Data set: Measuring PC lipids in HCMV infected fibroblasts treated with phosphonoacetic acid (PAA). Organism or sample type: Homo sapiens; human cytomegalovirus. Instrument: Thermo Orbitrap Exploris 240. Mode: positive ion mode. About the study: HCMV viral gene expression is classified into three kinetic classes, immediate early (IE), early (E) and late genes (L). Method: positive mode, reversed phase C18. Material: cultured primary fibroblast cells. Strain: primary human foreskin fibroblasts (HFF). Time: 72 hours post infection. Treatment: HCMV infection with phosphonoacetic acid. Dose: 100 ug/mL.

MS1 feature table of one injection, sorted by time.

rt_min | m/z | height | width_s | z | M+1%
5.02 | 376.3420 | 8.1e4 | 9 | - | -
5.02 | 201.2042 | 6.9e4 | 19 | - | -
5.04 | 562.4016 | 2.3e5 | 17 | 1 | 54
5.04 | 315.1379 | 1.7e5 | 9 | - | -
5.04 | 305.2476 | 1.6e5 | 10 | - | -
5.04 | 329.2475 | 1.0e5 | 8 | - | -
5.04 | 776.4735 | 6.2e4 | 20 | - | -
5.04 | 428.3735 | 6.2e4 | 8 | - | -
5.05 | 554.3217 | 2.8e5 | 9 | 1 | 30
5.05 | 482.4048 | 1.9e5 | 16 | - | -
5.05 | 570.4571 | 1.8e5 | 29 | - | -
5.05 | 438.3788 | 1.6e5 | 21 | - | -
5.05 | 352.8975 | 6.7e4 | 11 | - | -
5.07 | 278.2454 | 4.9e5 | 44 | - | -
5.07 | 576.4174 | 3.1e5 | 19 | 1 | 51
5.07 | 574.3866 | 2.0e5 | 9 | - | -
5.07 | 526.4311 | 2.0e5 | 32 | 1 | 41
5.07 | 576.3034 | 1.8e5 | 8 | - | -
5.07 | 475.2973 | 1.3e5 | 13 | - | -
5.07 | 654.3325 | 1.1e5 | 4 | - | -
5.07 | 343.2114 | 9.8e4 | 14 | - | -
5.07 | 536.3708 | 8.1e4 | 14 | - | -
5.07 | 244.2270 | 8.0e4 | 25 | - | -
5.07 | 374.3628 | 7.4e4 | 18 | - | -
5.07 | 732.4464 | 6.8e4 | 14 | - | -
5.07 | 225.2091 | 6.2e4 | 11 | - | -
5.08 | 258.2702 | 2.4e5 | 32 | - | -
5.08 | 511.5195 | 1.4e5 | 20 | - | -
5.08 | 898.3969 | 1.0e5 | 8 | - | -
5.08 | 712.2785 | 7.2e4 | 7 | - | -
5.08 | 738.4260 | 6.8e4 | 4 | - | -
5.08 | 356.3524 | 6.6e4 | 10 | - | -
5.10 | 399.3083 | 2.7e5 | 8 | - | -
5.10 | 251.0468 | 2.1e5 | 21 | - | -
5.10 | 295.1902 | 7.4e4 | 35 | - | -
5.10 | 394.3530 | 7.0e4 | 13 | - | -
5.10 | 377.3262 | 6.9e4 | 7 | - | -
5.10 | 240.2322 | 6.6e4 | 40 | - | -
5.10 | 587.3092 | 6.1e4 | 10 | - | -
5.12 | 508.3398 | 4.1e5 | 10 | - | -
5.12 | 326.3054 | 3.0e5 | 8 | 1 | 22
5.12 | 509.3793 | 2.2e5 | 9 | - | -
5.12 | 354.3366 | 7.9e4 | 5 | - | -
5.13 | 504.3060 | 4.8e5 | 9 | 1 | 33
5.13 | 373.0980 | 9.7e4 | 21 | - | -
5.13 | 530.4419 | 7.7e4 | 12 | - | -
5.15 | 526.2879 | 2.7e5 | 8 | 1 | 32
5.15 | 496.4205 | 1.7e5 | 15 | - | -
5.15 | 662.2626 | 1.0e5 | 9 | - | -
5.15 | 434.3393 | 8.4e4 | 16 | - | -
5.15 | 336.3261 | 8.1e4 | 23 | - | -
5.15 | 357.3838 | 7.8e4 | 28 | - | -
5.16 | 546.3530 | 4.0e5 | 9 | 1 | 27
5.16 | 268.2635 | 2.7e5 | 8 | - | -
5.16 | 883.5208 | 1.0e5 | 6 | - | -
5.16 | 506.3606 | 8.8e4 | 14 | - | -
5.16 | 335.2217 | 8.0e4 | 28 | - | -
5.16 | 369.2979 | 7.4e4 | 10 | - | -
5.16 | 472.4360 | 6.7e4 | 8 | - | -
5.18 | 353.2662 | 5.0e5 | 10 | - | -
5.18 | 219.1743 | 2.5e5 | 50 | - | -
5.18 | 540.4467 | 1.5e5 | 20 | - | -
5.18 | 682.3276 | 1.3e5 | 10 | - | -
5.18 | 487.3602 | 1.2e5 | 7 | - | -
5.18 | 558.3556 | 6.8e4 | 9 | - | -
5.18 | 598.4888 | 6.8e4 | 8 | - | -
5.20 | 337.2714 | 2.5e5 | 9 | - | -
5.21 | 313.2737 | 1.8e5 | 12 | - | -
5.21 | 356.0697 | 1.4e5 | 9 | - | -
5.21 | 584.4728 | 1.3e5 | 29 | - | -
5.21 | 331.2843 | 1.0e5 | 13 | - | -
5.21 | 447.3467 | 9.3e4 | 22 | - | -
5.23 | 282.2791 | 7.3e5 | 8 | 1 | 22
5.23 | 354.2698 | 9.8e4 | 13 | - | -
5.23 | 512.5232 | 8.0e4 | 14 | - | -
5.25 | 550.3866 | 5.4e5 | 10 | 1 | 45
5.25 | 288.9218 | 9.1e4 | 18 | - | -
5.25 | 445.1735 | 8.5e4 | 6 | - | -
5.25 | 220.1777 | 6.8e4 | 14 | - | -
5.26 | 325.2714 | 1.0e5 | 7 | - | -
5.26 | 279.2487 | 9.4e4 | 26 | - | -
5.26 | 628.2665 | 8.8e4 | 5 | - | -
5.26 | 907.2595 | 6.7e4 | 14 | - | -
5.26 | 429.0886 | 6.6e4 | 17 | - | -
5.28 | 226.1995 | 7.3e4 | 26 | - | -
5.28 | 422.3028 | 7.1e4 | 12 | - | -
5.29 | 534.3553 | 1.6e5 | 11 | - | -
5.29 | 343.1692 | 1.4e5 | 11 | - | -
5.29 | 289.2098 | 6.9e4 | 27 | - | -
5.33 | 408.3683 | 8.3e5 | 7 | 1 | 17
5.33 | 317.2409 | 1.9e5 | 63 | - | -
5.33 | 539.5506 | 1.7e5 | 23 | - | -
5.33 | 452.3945 | 1.5e5 | 9 | - | -
5.33 | 230.2115 | 1.2e5 | 22 | - | -
5.33 | 303.2894 | 1.1e5 | 5 | - | -
5.33 | 476.4112 | 1.1e5 | 5 | - | -
5.33 | 297.2189 | 1.1e5 | 16 | - | -
5.33 | 367.3766 | 8.5e4 | 9 | - | -
5.33 | 700.2541 | 6.5e4 | 7 | - | -
5.34 | 464.4307 | 7.6e5 | 6 | 1 | 26
5.34 | 429.2976 | 6.2e5 | 6 | 1 | 23
5.34 | 478.4462 | 5.0e5 | 8 | 1 | 46
5.34 | 367.2817 | 1.1e5 | 13 | - | -
5.34 | 640.2974 | 7.2e4 | 9 | - | -
5.36 | 696.4812 | 2.1e5 | 5 | 1 | 34
5.36 | 491.4571 | 1.6e5 | 13 | - | -
5.36 | 659.4814 | 1.3e5 | 7 | - | -
5.36 | 803.6011 | 1.2e5 | 6 | - | -
5.36 | 363.2870 | 1.1e5 | 8 | - | -
5.36 | 664.4553 | 1.0e5 | 8 | - | -
5.36 | 297.2787 | 8.0e4 | 9 | - | -
5.36 | 668.5225 | 7.9e4 | 8 | - | -
5.36 | 419.3519 | 7.2e4 | 5 | - | -
5.36 | 407.3326 | 6.4e4 | 13 | - | -
5.37 | 466.3291 | 3.0e5 | 8 | - | -
5.37 | 439.3199 | 1.1e5 | 9 | - | -
5.37 | 307.2801 | 1.1e5 | 24 | - | -
5.37 | 906.2594 | 1.1e5 | 13 | - | -
5.39 | 383.3132 | 4.3e5 | 6 | 1 | 27
5.39 | 311.1793 | 2.0e5 | 12 | - | -
5.39 | 343.3683 | 1.0e5 | 24 | - | -
5.39 | 351.2869 | 1.0e5 | 4 | - | -
5.41 | 369.2975 | 2.8e5 | 7 | - | -
5.41 | 378.3091 | 1.6e5 | 6 | - | -
5.41 | 389.2687 | 6.7e4 | 8 | - | -
5.42 | 434.3840 | 2.6e5 | 6 | - | -
5.42 | 722.4971 | 1.4e5 | 9 | 1 | 63
5.42 | 560.3708 | 1.4e5 | 5 | - | -
5.42 | 455.3134 | 1.1e5 | 6 | - | -
5.42 | 681.4940 | 6.7e4 | 7 | - | -
5.44 | 417.3573 | 3.6e5 | 6 | 1 | 27
5.44 | 476.4309 | 2.8e5 | 6 | - | -
5.44 | 518.4779 | 2.6e5 | 5 | - | -
5.44 | 490.4462 | 1.4e5 | 7 | - | -
5.44 | 628.1946 | 1.3e5 | 18 | - | -
5.44 | 356.3269 | 8.3e4 | 5 | - | -
5.44 | 269.2475 | 8.0e4 | 5 | - | -
5.44 | 615.9571 | 7.5e4 | 13 | - | -
5.45 | 486.4708 | 1.2e5 | 34 | - | -
5.45 | 225.0428 | 1.1e5 | 7 | - | -
5.45 | 310.3103 | 9.3e4 | 27 | - | -
5.47 | 312.0974 | 5.0e5 | 6 | - | -
5.47 | 1138.7543 | 4.6e5 | 7 | 1 | 83
5.47 | 313.0948 | 4.1e5 | 6 | - | -
5.47 | 510.3914 | 3.0e5 | 8 | - | -
5.47 | 483.3467 | 1.9e5 | 23 | - | -
5.47 | 294.9388 | 1.8e5 | 12 | - | -
5.47 | 257.1876 | 1.4e5 | 20 | - | -
5.47 | 328.3208 | 1.3e5 | 5 | - | -
5.47 | 835.2399 | 7.8e4 | 12 | - | -
5.49 | 571.4291 | 1.6e5 | 11 | - | -
5.49 | 268.2635 | 1.3e5 | 8 | - | -
5.49 | 359.3157 | 1.3e5 | 13 | - | -
5.49 | 296.2948 | 1.1e5 | 4 | - | -
5.49 | 236.1726 | 7.2e4 | 18 | - | -
5.50 | 527.4034 | 1.0e5 | 6 | - | -
5.52 | 385.1170 | 7.2e5 | 6 | 1 | 25
5.52 | 337.2713 | 3.7e5 | 6 | - | -
5.52 | 238.0786 | 3.6e5 | 5 | - | -
5.52 | 239.0761 | 2.5e5 | 5 | - | -
5.52 | 430.9135 | 2.1e5 | 26 | - | -
5.52 | 202.1801 | 1.9e5 | 19 | - | -
5.52 | 549.4156 | 1.3e5 | 7 | 2 | 69
5.52 | 223.0637 | 1.1e5 | 8 | - | -
5.52 | 385.4152 | 9.4e4 | 29 | - | -
5.53 | 355.2609 | 2.7e5 | 5 | - | -
5.53 | 443.4207 | 2.6e5 | 32 | - | -
5.53 | 334.3316 | 2.5e5 | 6 | - | -
5.53 | 457.4362 | 2.4e5 | 10 | - | -
5.53 | 214.2166 | 1.6e5 | 19 | - | -
5.53 | 395.3131 | 1.3e5 | 7 | - | -
5.53 | 210.2045 | 1.0e5 | 11 | - | -
5.55 | 406.3290 | 3.4e5 | 10 | - | -
5.55 | 471.4518 | 2.5e5 | 30 | 1 | 37
5.55 | 536.3710 | 2.4e5 | 6 | - | -
5.55 | 340.3484 | 1.6e5 | 6 | - | -
5.55 | 345.2997 | 9.5e4 | 24 | - | -
5.57 | 306.2767 | 6.0e5 | 27 | - | -
5.57 | 384.3472 | 4.9e5 | 26 | - | -
5.57 | 485.4675 | 4.2e5 | 32 | - | -
5.58 | 256.0461 | 1.5e5 | 52 | - | -
5.60 | 282.2215 | 3.1e5 | 14 | - | -
5.60 | 363.2528 | 1.8e5 | 12 | - | -
5.61 | 610.1837 | 2.6e5 | 12 | - | -
5.63 | 360.3472 | 6.6e5 | 6 | - | -
5.63 | 544.4361 | 2.3e5 | 8 | - | -
5.65 | 341.3049 | 6.3e5 | 6 | - | -
5.65 | 431.2375 | 6.2e5 | 12 | - | -
5.65 | 359.3157 | 4.1e5 | 4 | - | -
5.65 | 226.2165 | 1.6e5 | 11 | - | -
5.66 | 771.5746 | 5.3e5 | 4 | - | -
5.66 | 422.3265 | 4.8e5 | 29 | - | -
5.66 | 366.3731 | 4.4e5 | 30 | - | -
5.69 | 520.3993 | 3.3e5 | 21 | - | -
5.73 | 825.6770 | 6.8e5 | 6 | - | -
5.73 | 702.2130 | 2.7e5 | 6 | - | -
5.74 | 806.5528 | 8.0e5 | 26 | - | -
5.76 | 453.3664 | 3.6e5 | 13 | - | -
5.77 | 549.2408 | 5.4e5 | 11 | - | -
5.77 | 216.1958 | 3.0e5 | 20 | - | -
5.77 | 394.3463 | 2.6e5 | 8 | - | -
5.79 | 883.7191 | 7.5e5 | 6 | - | -
5.79 | 906.5728 | 5.3e5 | 11 | - | -
5.79 | 481.3983 | 4.2e5 | 24 | - | -
5.81 | 394.2932 | 8.3e5 | 25 | - | -
5.81 | 507.3871 | 6.7e5 | 20 | - | -
5.81 | 444.4045 | 2.5e5 | 8 | - | -
5.81 | 784.5782 | 2.4e5 | 10 | - | -
5.82 | 748.5492 | 6.7e5 | 7 | - | -
5.82 | 941.7613 | 6.0e5 | 5 | - | -
5.84 | 436.3419 | 6.6e5 | 28 | - | -
5.85 | 467.3823 | 2.8e5 | 10 | - | -
5.87 | 225.1961 | 6.1e5 | 42 | - | -
5.87 | 578.4413 | 3.8e5 | 28 | - | -
5.89 | 495.4136 | 5.3e5 | 27 | - | -
5.89 | 728.6186 | 2.9e5 | 6 | - | -
5.90 | 490.3889 | 6.2e5 | 32 | - | -
5.90 | 425.4461 | 3.0e5 | 16 | - | -
5.92 | 416.2133 | 3.8e5 | 4 | - | -
5.93 | 430.3891 | 5.4e5 | 19 | - | -
5.95 | 345.3366 | 8.5e5 | 4 | - | -
5.95 | 549.2404 | 4.7e5 | 8 | - | -
5.95 | 458.4205 | 4.0e5 | 25 | - | -
5.95 | 783.5746 | 3.8e5 | 22 | - | -
5.95 | 560.4307 | 3.7e5 | 30 | - | -
5.95 | 749.5526 | 1.9e5 | 10 | - | -
5.97 | 472.4360 | 5.4e5 | 27 | - | -
5.97 | 532.3995 | 3.9e5 | 35 | - | -
5.97 | 444.4048 | 3.5e5 | 12 | - | -
5.97 | 219.1743 | 3.2e5 | 45 | - | -
5.97 | 408.3108 | 3.0e5 | 12 | - | -
5.98 | 212.2009 | 5.1e5 | 19 | - | -
5.98 | 862.6253 | 4.7e5 | 4 | - | -
5.98 | 546.4147 | 4.0e5 | 26 | - | -
5.98 | 775.5680 | 1.9e5 | 14 | - | -
6.00 | 1197.6827 | 7.7e5 | 4 | 1 | 68
6.00 | 372.3189 | 5.6e5 | 15 | - | -
6.00 | 490.3160 | 5.1e5 | 15 | - | -
6.00 | 532.4357 | 3.6e5 | 18 | - | -
6.00 | 262.1518 | 2.6e5 | 11 | - | -
6.01 | 577.4208 | 5.4e5 | 16 | - | -
6.03 | 312.3261 | 6.3e5 | 25 | - | -
6.03 | 336.2898 | 3.6e5 | 5 | - | -
6.03 | 564.4256 | 3.3e5 | 9 | - | -
6.03 | 647.5112 | 2.9e5 | 8 | - | -
6.05 | 853.7083 | 4.9e5 | 6 | - | -
6.05 | 592.4568 | 2.4e5 | 32 | - | -
6.06 | 216.1958 | 2.7e5 | 11 | - | -
6.08 | 558.4723 | 3.9e5 | 4 | - | -
6.08 | 606.4493 | 3.3e5 | 10 | - | -
6.08 | 439.4620 | 3.1e5 | 17 | - | -
6.08 | 202.1802 | 2.3e5 | 22 | - | -
6.09 | 1082.6928 | 5.9e5 | 7 | 1 | 79
6.09 | 911.7508 | 5.0e5 | 5 | 1 | 61
6.09 | 556.2545 | 2.5e5 | 15 | - | -
6.09 | 340.3484 | 2.4e5 | 8 | - | -
6.09 | 718.5380 | 2.0e5 | 7 | - | -
6.09 | 698.2546 | 1.5e5 | 22 | - | -
6.11 | 650.4751 | 6.9e5 | 7 | 1 | 44
6.11 | 734.5333 | 2.7e5 | 6 | - | -
6.11 | 1022.6620 | 2.1e5 | 5 | - | -
6.11 | 1044.6437 | 2.0e5 | 5 | - | -
6.11 | 368.3797 | 1.7e5 | 16 | - | -
6.13 | 673.5277 | 6.1e5 | 7 | 1 | 53
6.13 | 931.7190 | 3.2e5 | 4 | - | -
6.13 | 969.7924 | 3.0e5 | 4 | 1 | 80
6.13 | 360.3238 | 2.7e5 | 8 | - | -
6.13 | 367.2633 | 2.0e5 | 16 | - | -
6.14 | 719.5696 | 4.0e5 | 10 | 1 | 62
6.14 | 362.3053 | 2.6e5 | 3 | - | -
6.14 | 441.2978 | 1.6e5 | 7 | - | -
6.14 | 311.2579 | 1.5e5 | 5 | - | -
6.14 | 798.5623 | 1.1e5 | 19 | - | -
6.16 | 764.5434 | 6.8e5 | 5 | 1 | 50
6.16 | 355.0700 | 5.7e5 | 6 | - | -
6.16 | 338.2842 | 5.6e5 | 22 | - | -
6.16 | 769.4987 | 5.0e5 | 8 | 1 | 56
6.16 | 791.4805 | 3.8e5 | 5 | - | -
6.16 | 747.5168 | 3.2e5 | 9 | 1 | 52
6.16 | 425.4463 | 2.1e5 | 13 | - | -
6.17 | 371.1012 | 6.2e5 | 6 | 1 | 18
6.17 | 506.4199 | 3.8e5 | 24 | - | -
6.17 | 467.4934 | 3.8e5 | 15 | - | -
6.17 | 453.4777 | 3.3e5 | 16 | 1 | 41
6.17 | 812.5430 | 3.3e5 | 8 | - | -
6.17 | 562.4016 | 3.3e5 | 14 | - | -
6.17 | 423.3258 | 3.2e5 | 25 | 1 | 43
6.17 | 548.3857 | 3.2e5 | 10 | - | -
6.17 | 430.9135 | 2.4e5 | 19 | - | -
6.17 | 317.2410 | 2.3e5 | 16 | - | -
6.17 | 1027.8353 | 1.9e5 | 7 | - | -
6.17 | 632.4645 | 1.5e5 | 8 | - | -
6.17 | 611.1849 | 9.3e4 | 19 | - | -
6.17 | 531.4619 | 8.8e4 | 6 | - | -
6.19 | 934.6399 | 5.6e5 | 6 | 1 | 79
6.19 | 686.2015 | 1.7e5 | 17 | - | -
6.21 | 687.5588 | 2.0e5 | 4 | - | -
6.21 | 661.5278 | 1.9e5 | 4 | - | -
6.21 | 497.3814 | 1.4e5 | 18 | - | -
6.21 | 834.2393 | 1.4e5 | 12 | - | -
6.21 | 557.2579 | 1.3e5 | 8 | - | -
6.21 | 729.5067 | 1.1e5 | 9 | - | -
6.24 | 865.4963 | 5.5e5 | 5 | 1 | 51
6.24 | 831.4991 | 5.5e5 | 6 | 1 | 67
6.24 | 821.5315 | 5.3e5 | 5 | 1 | 49
6.24 | 549.4875 | 4.0e5 | 7 | - | -
6.24 | 853.4818 | 3.1e5 | 6 | - | -
6.24 | 850.2517 | 2.1e5 | 4 | 1 | 69
6.24 | 385.2738 | 1.8e5 | 7 | - | -
6.24 | 761.2208 | 1.5e5 | 10 | - | -
6.24 | 862.5588 | 1.4e5 | 11 | - | -
6.25 | 826.5439 | 6.5e5 | 6 | - | -
6.25 | 809.5177 | 3.5e5 | 5 | 1 | 28
6.25 | 279.0933 | 1.1e5 | 13 | - | -
6.25 | 874.6529 | 1.0e5 | 6 | - | -
6.25 | 546.4517 | 9.6e4 | 8 | - | -
6.27 | 795.5147 | 7.0e5 | 8 | 1 | 40
6.27 | 773.5326 | 3.5e5 | 9 | 1 | 51
6.27 | 817.4967 | 3.2e5 | 7 | 1 | 39
6.27 | 843.6666 | 3.2e5 | 4 | - | -
6.27 | 1062.6556 | 2.9e5 | 5 | - | -
6.27 | 698.4720 | 2.4e5 | 8 | - | -
6.27 | 762.5643 | 1.7e5 | 7 | - | -
6.27 | 337.2738 | 1.5e5 | 8 | - | -
6.27 | 736.5474 | 1.3e5 | 8 | - | -
6.27 | 755.5226 | 1.2e5 | 10 | - | -
6.29 | 419.3156 | 4.7e5 | 20 | 1 | 39
6.29 | 625.3816 | 4.2e5 | 12 | - | -
6.29 | 1181.7504 | 3.6e5 | 4 | 1 | 55
6.29 | 1040.6733 | 3.4e5 | 5 | 1 | 59
6.29 | 684.4551 | 2.4e5 | 11 | - | -
6.29 | 566.4180 | 2.1e5 | 4 | - | -
6.29 | 800.5799 | 1.7e5 | 15 | - | -
6.30 | 717.5543 | 2.3e5 | 9 | - | -
6.30 | 409.3103 | 1.5e5 | 12 | - | -
6.30 | 873.4865 | 1.5e5 | 6 | - | -
6.30 | 841.4967 | 1.4e5 | 11 | - | -
6.30 | 722.5309 | 1.2e5 | 15 | - | -
6.30 | 425.3399 | 9.3e4 | 12 | - | -
6.32 | 879.4968 | 6.3e5 | 6 | 1 | 61
6.32 | 814.5594 | 4.4e5 | 11 | 1 | 76
6.32 | 1170.7447 | 3.3e5 | 5 | 1 | 79
6.32 | 664.4911 | 2.5e5 | 9 | 1 | 44
6.32 | 905.5143 | 2.2e5 | 6 | - | -
6.32 | 804.6112 | 1.9e5 | 14 | - | -
6.32 | 453.3670 | 1.1e5 | 18 | - | -
6.32 | 332.3310 | 1.0e5 | 6 | - | -
6.33 | 835.5330 | 7.9e5 | 6 | 1 | 53
6.33 | 900.5593 | 3.4e5 | 6 | 1 | 65
6.33 | 864.5743 | 2.3e5 | 5 | - | -
6.33 | 1015.4729 | 1.8e5 | 4 | - | -
6.33 | 687.5432 | 1.4e5 | 8 | - | -
6.33 | 226.1995 | 8.7e4 | 11 | - | -
6.35 | 490.2320 | 4.1e5 | 4 | - | -
6.35 | 520.4358 | 3.4e5 | 18 | 1 | 34
6.35 | 799.6399 | 3.4e5 | 4 | - | -
6.35 | 869.5286 | 1.2e5 | 6 | - | -
6.35 | 277.1799 | 9.7e4 | 12 | - | -
6.37 | 1062.6330 | 6.0e5 | 5 | 1 | 60
6.37 | 599.5031 | 4.1e5 | 6 | - | -
6.37 | 536.2197 | 4.0e5 | 4 | - | -
6.37 | 1182.6343 | 3.6e5 | 5 | - | -
6.37 | 903.4964 | 3.5e5 | 6 | 1 | 53
6.37 | 463.4257 | 3.5e5 | 13 | - | -
6.37 | 833.5001 | 3.4e5 | 6 | 1 | 55
6.37 | 731.5218 | 1.2e5 | 8 | - | -
6.37 | 491.3927 | 1.0e5 | 11 | - | -
6.37 | 467.3823 | 8.9e4 | 9 | - | -
6.38 | 766.5592 | 8.5e5 | 5 | 1 | 43
6.38 | 749.5315 | 7.8e5 | 5 | 1 | 38
6.38 | 712.4863 | 7.7e5 | 13 | 1 | 42
6.38 | 313.2736 | 3.0e5 | 7 | - | -
6.38 | 395.3496 | 2.9e5 | 4 | - | -
6.38 | 642.4080 | 1.9e5 | 7 | - | -
6.38 | 564.5461 | 1.5e5 | 7 | - | -
6.38 | 626.3846 | 1.5e5 | 12 | - | -
6.38 | 761.2206 | 1.4e5 | 15 | - | -
6.38 | 544.4355 | 1.3e5 | 25 | - | -
6.38 | 624.2360 | 1.1e5 | 6 | - | -
6.38 | 283.2630 | 1.1e5 | 12 | - | -
6.38 | 732.5512 | 9.8e4 | 10 | - | -
6.38 | 297.2186 | 9.4e4 | 18 | - | -
6.38 | 570.4571 | 9.1e4 | 8 | - | -
6.38 | 217.1070 | 8.1e4 | 10 | - | -
6.40 | 793.4965 | 4.0e5 | 5 | 1 | 39
6.40 | 878.6175 | 1.9e5 | 4 | - | -
6.40 | 823.5395 | 1.5e5 | 11 | - | -
6.40 | 274.2741 | 1.2e5 | 21 | - | -
6.40 | 772.5475 | 1.2e5 | 10 | - | -
6.42 | 926.5752 | 7.2e5 | 5 | 1 | 45
6.42 | 840.5753 | 5.4e5 | 9 | 1 | 48
6.42 | 850.6521 | 1.7e5 | 8 | - | -
6.43 | 962.6344 | 8.4e5 | 6 | 1 | 63
6.43 | 816.5748 | 5.8e5 | 9 | 1 | 55
6.43 | 923.5034 | 4.7e5 | 4 | 1 | 44
6.43 | 340.3573 | 3.3e5 | 11 | 1 | 35
6.43 | 1065.4873 | 2.8e5 | 5 | - | -
6.43 | 944.6224 | 2.5e5 | 4 | - | -
6.43 | 972.6527 | 1.6e5 | 4 | - | -
6.45 | 734.4965 | 6.0e5 | 15 | 1 | 47
